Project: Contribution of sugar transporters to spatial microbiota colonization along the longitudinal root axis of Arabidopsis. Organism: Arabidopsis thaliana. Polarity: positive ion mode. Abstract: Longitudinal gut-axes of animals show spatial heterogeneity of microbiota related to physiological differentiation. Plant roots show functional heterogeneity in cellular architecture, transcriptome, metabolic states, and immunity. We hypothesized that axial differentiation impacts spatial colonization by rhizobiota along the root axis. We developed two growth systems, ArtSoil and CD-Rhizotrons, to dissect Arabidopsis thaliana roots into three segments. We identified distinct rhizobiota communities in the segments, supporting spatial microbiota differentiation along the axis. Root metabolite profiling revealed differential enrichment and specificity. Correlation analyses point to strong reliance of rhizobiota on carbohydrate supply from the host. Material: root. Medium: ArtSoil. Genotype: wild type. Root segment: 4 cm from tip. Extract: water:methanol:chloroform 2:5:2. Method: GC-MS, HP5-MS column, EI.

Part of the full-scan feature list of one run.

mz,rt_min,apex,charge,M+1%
97.098,23.74,1.2e4,1,11
215.173,23.74,1.2e4,-,-
132.088,23.74,9.3e3,-,-
368.333,23.74,8.0e3,1,27
137.128,23.74,8.0e3,-,-
229.188,23.74,7.7e3,1,21
214.164,23.74,7.0e3,-,-
367.326,23.74,6.5e3,-,-
115.052,23.74,6.4e3,-,-
228.180,23.74,6.1e3,-,-
92.058,23.74,5.9e3,-,-
283.234,23.74,5.2e3,-,-
136.119,23.74,5.1e3,-,-
125.129,23.74,4.8e3,1,14
192.989,23.74,4.4e3,-,-
234.227,23.74,4.2e3,-,-
103.053,23.74,4.1e3,-,-
128.058,23.74,3.6e3,-,-
80.055,23.74,3.5e3,-,-
101.039,23.74,3.1e3,-,-
141.066,23.74,3.1e3,-,-
196.121,23.74,3.0e3,-,-
254.194,23.74,2.9e3,-,-
291.207,23.74,2.8e3,-,-
154.073,23.74,2.8e3,-,-
339.294,23.74,2.6e3,-,-
248.240,23.74,2.6e3,-,-
127.050,23.74,2.4e3,-,-
104.058,23.74,2.4e3,-,-
289.278,23.74,2.3e3,-,-
89.039,23.74,2.2e3,-,-
217.188,23.74,1.8e4,1,19
117.067,23.74,1.8e4,-,-
71.084,23.74,1.8e4,1,7
123.113,23.74,1.5e4,1,13
83.083,23.74,1.4e4,1,11
85.099,23.74,1.3e4,1,9
148.118,23.74,1.2e4,-,-
189.159,23.74,1.2e4,1,20
355.326,23.74,1.1e4,-,-
177.159,23.74,1.1e4,1,16
111.114,23.74,1.1e4,1,12
201.158,23.74,1.1e4,1,20
199.143,23.74,1.1e4,-,-
134.104,23.74,9.6e3,-,-
354.318,23.74,9.3e3,-,-
329.310,23.74,9.2e3,1,25
185.127,23.74,9.2e3,-,-
106.073,23.74,9.0e3,-,-
259.235,23.74,8.8e3,1,24
261.250,23.74,8.8e3,1,21
245.219,23.74,8.2e3,1,24
247.235,23.74,8.1e3,-,-
144.088,23.74,8.0e3,-,-
108.088,23.74,7.7e3,-,-
162.134,23.74,7.7e3,-,-
187.142,23.74,7.6e3,-,-
158.104,23.74,7.3e3,-,-
191.174,23.74,6.4e3,1,20
227.173,23.74,6.4e3,-,-
200.149,23.74,6.0e3,-,-
241.188,23.74,5.9e3,-,-
118.073,23.74,5.7e3,-,-
273.250,23.74,5.6e3,-,-
274.257,23.74,5.5e3,-,-
197.126,23.74,5.4e3,-,-
94.073,23.74,5.4e3,-,-
287.266,23.74,5.3e3,-,-
169.098,23.74,5.3e3,-,-
231.204,23.74,5.1e3,1,25
288.273,23.74,5.1e3,-,-
395.357,23.74,4.7e3,-,-
151.143,23.74,4.6e3,1,19
172.118,23.74,4.1e3,-,-
205.189,23.74,4.1e3,1,21
345.250,23.74,3.9e3,-,-
301.281,23.74,3.6e3,-,-
207.202,23.74,3.6e3,1,24
156.087,23.74,3.6e3,-,-
181.098,23.74,3.6e3,-,-
233.219,23.74,3.6e3,-,-
183.112,23.74,3.6e3,-,-
221.220,23.74,3.5e3,-,-
216.178,23.74,3.4e3,-,-
235.235,23.74,3.4e3,1,26
116.059,23.74,3.3e3,-,-
195.112,23.74,3.2e3,-,-
99.114,23.74,3.1e3,-,-
186.133,23.74,3.0e3,-,-
291.204,23.74,2.9e3,-,-
341.310,23.74,2.8e3,-,-
139.144,23.74,2.8e3,-,-
179.174,23.74,2.8e3,-,-
485.400,23.74,2.6e3,-,-
182.105,23.74,2.5e3,-,-
211.142,23.74,2.5e3,-,-
269.035,23.74,2.5e3,-,-
269.218,23.74,2.4e3,-,-
281.205,23.74,2.3e3,-,-
257.216,23.74,2.3e3,-,-
193.189,23.74,2.2e3,-,-
355.324,23.75,1.1e4,-,-
171.112,23.75,9.4e3,-,-
302.287,23.75,4.5e3,-,-
253.186,23.75,4.0e3,-,-
165.159,23.75,3.5e3,1,21
353.310,23.75,3.2e3,-,-
207.154,23.75,3.0e3,-,-
329.024,23.75,2.9e3,-,-
370.350,23.75,2.8e3,1,34
342.317,23.75,2.3e3,-,-
327.018,23.76,9.3e3,-,-
406.072,23.78,2.8e3,-,-
328.022,23.79,3.4e3,-,-
269.031,23.81,2.3e3,-,-
315.025,23.82,2.2e3,-,-
343.026,23.82,3.6e3,-,-
215.174,23.83,3.1e3,-,-
269.034,23.83,2.6e3,-,-
473.405,23.83,2.4e3,1,40
403.028,23.84,3.0e3,-,-
207.151,23.88,3.0e3,-,-
162.966,23.89,2.4e3,-,-
204.094,23.89,2.4e3,-,-
329.021,23.90,2.9e3,-,-
127.022,23.91,2.5e3,-,-
207.154,23.91,2.8e3,-,-
195.049,23.91,2.2e3,-,-
329.024,23.92,2.6e3,-,-
217.086,23.93,4.0e3,-,-
218.197,23.93,2.5e3,-,-
328.020,23.94,3.2e3,-,-
192.990,23.95,4.3e3,-,-
217.090,23.98,3.9e3,-,-
269.033,23.98,2.6e3,-,-
221.078,23.99,4.0e3,-,-
343.025,23.99,3.7e3,-,-
328.023,24.01,3.3e3,-,-
255.012,24.03,3.4e3,-,-
403.032,24.04,3.0e3,-,-
269.032,24.04,2.4e3,-,-
327.022,24.04,8.6e3,-,-
217.087,24.04,3.9e3,-,-
192.990,24.05,4.1e3,-,-
162.966,24.06,2.3e3,-,-
269.039,24.09,2.5e3,-,-
269.034,24.12,2.5e3,-,-
217.085,24.12,3.0e3,-,-
328.028,24.12,3.0e3,-,-
269.037,24.17,2.6e3,-,-
225.035,24.17,2.8e3,-,-
192.990,24.18,4.0e3,1,22
255.009,24.18,3.0e3,-,-
176.982,24.20,3.3e3,-,-
255.011,24.20,3.3e3,-,-
343.030,24.21,3.3e3,-,-
331.058,24.22,5.3e3,-,-
484.400,24.23,4.2e3,1,47
192.989,24.23,4.1e3,-,-
225.037,24.23,2.9e3,-,-
217.091,24.25,3.7e3,-,-
255.010,24.25,3.4e3,-,-
176.982,24.26,3.2e3,-,-
343.025,24.26,3.7e3,-,-
328.021,24.27,2.9e3,-,-
225.036,24.27,2.6e3,-,-
217.088,24.27,3.5e3,-,-
269.036,24.28,2.7e3,-,-
192.991,24.28,4.2e3,-,-
255.015,24.29,2.6e3,-,-
328.026,24.30,3.2e3,-,-
195.049,24.31,2.2e3,-,-
403.034,24.32,2.7e3,-,-
118.996,24.36,3.2e3,-,-
329.025,24.36,2.9e3,1,25
327.020,24.36,9.3e3,-,-
225.039,24.36,2.9e3,-,-
343.027,24.38,3.7e3,-,-
328.021,24.39,2.8e3,-,-
269.033,24.39,2.4e3,-,-
406.074,24.41,2.7e3,-,-
328.023,24.46,2.8e3,-,-
221.079,24.48,1.1e4,-,-
437.192,24.48,9.5e3,1,44
169.064,24.48,5.1e3,1,16
324.981,24.48,4.6e3,1,32
129.068,24.48,4.1e3,-,-
271.111,24.48,3.8e3,1,30
355.062,24.49,1.8e4,1,35
217.099,24.49,1.4e4,1,23
295.094,24.49,3.4e3,1,28
451.207,24.49,3.3e3,-,-
204.095,24.49,8.3e3,-,-
267.001,24.49,6.3e3,-,-
503.096,24.49,5.3e3,1,53
295.097,24.49,3.2e3,1,29
243.115,24.49,2.8e3,-,-
205.096,24.49,2.4e3,-,-
343.022,24.49,4.3e3,-,-
191.085,24.49,3.4e3,-,-
